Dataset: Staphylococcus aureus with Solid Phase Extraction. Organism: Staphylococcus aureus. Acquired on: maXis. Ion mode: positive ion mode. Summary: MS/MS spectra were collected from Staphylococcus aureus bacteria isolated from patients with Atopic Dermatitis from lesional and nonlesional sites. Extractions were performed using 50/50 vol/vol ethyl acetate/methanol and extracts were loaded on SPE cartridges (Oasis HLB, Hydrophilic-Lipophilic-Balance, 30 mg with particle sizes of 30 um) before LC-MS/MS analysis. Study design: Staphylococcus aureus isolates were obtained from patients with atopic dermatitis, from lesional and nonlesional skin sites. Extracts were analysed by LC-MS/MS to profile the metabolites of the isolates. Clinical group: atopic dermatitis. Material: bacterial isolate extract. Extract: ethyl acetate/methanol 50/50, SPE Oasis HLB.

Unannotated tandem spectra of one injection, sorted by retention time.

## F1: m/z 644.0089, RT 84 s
strong (>30%): 644.0173
medium (5-30%): 466.8759 301.2556 96.9217 509.2120 340.1699 642.2581 422.0954 475.8110 547.6530

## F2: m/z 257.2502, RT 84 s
strong (>30%): 257.2471
medium (5-30%): 136.1110 111.0489 197.1172 173.1628 219.1935 154.8700 159.0149

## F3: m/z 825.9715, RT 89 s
strong (>30%): 825.9669
medium (5-30%): 245.8940 337.9009 695.9454
weak (<5%): 264.9005 291.9346 472.9016 693.9411 581.9610 358.9095 175.9845 411.9512 770.9742 590.8101 316.8998 594.9783 263.9099 274.9450

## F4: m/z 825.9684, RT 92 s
strong (>30%): 825.9625
medium (5-30%): 581.9443 263.9009 236.9540 693.9315
weak (<5%): 409.1335 316.0675 695.9423 238.9564 228.9112 336.9115 702.3337 366.9608 521.9796 211.9442 283.1056 245.9008 449.8989

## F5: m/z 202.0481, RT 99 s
strong (>30%): 202.0460
medium (5-30%): 113.0552 177.9772 179.0280 183.0903 179.0080 183.1396
weak (<5%): 108.9974 170.0842

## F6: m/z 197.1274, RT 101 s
strong (>30%): 197.1305
medium (5-30%): 180.1084 93.0699 181.0864 121.0865 181.1075 120.0819
weak (<5%): 129.1044 120.1240

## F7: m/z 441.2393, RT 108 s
strong (>30%): 441.2337 197.1263
medium (5-30%): 181.0952 170.1392 347.2169 256.1246 258.9306 326.1861 344.1899 169.1341 227.1044 333.0645 238.9897 245.1332 399.1841 439.1838 151.9382 326.1552

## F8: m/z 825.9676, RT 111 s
strong (>30%): 825.9664
medium (5-30%): 581.9559 561.9161 337.8785 245.8955 335.9131 693.9827 355.9099 473.8890 254.7780 238.9617 274.9331 559.8087
weak (<5%): 579.9429 822.0047 357.9122 285.9146 155.9921

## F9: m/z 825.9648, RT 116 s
strong (>30%): 825.9659
medium (5-30%): 581.9300 581.9514 693.9513 561.9109 695.9441 525.9528 268.8817 229.9235 472.9140 337.8954 247.9262 505.7277 236.9691 447.9175 711.9479 583.9152 245.9061

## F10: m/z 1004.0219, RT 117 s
strong (>30%): 944.0000
medium (5-30%): 944.9957 944.9581 283.0859 617.1430 369.0769 946.0182 284.9267 747.0959 947.0185 258.8268 294.8287 827.0894 936.5920 984.9753 937.4496 727.0719 895.5881

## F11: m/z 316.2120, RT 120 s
strong (>30%): 316.2115
medium (5-30%): 305.1653 102.0916 195.1056 295.0887 216.1111
weak (<5%): 81.0301 127.0227 309.8690

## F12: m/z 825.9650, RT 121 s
strong (>30%): 825.9721
medium (5-30%): 581.9420 245.8995 693.9547 449.9149 469.9178 345.9442 678.9989 695.9525 377.9759 582.9007 221.9097 265.8908 355.9001 432.9510 489.9160 322.9325 375.9178
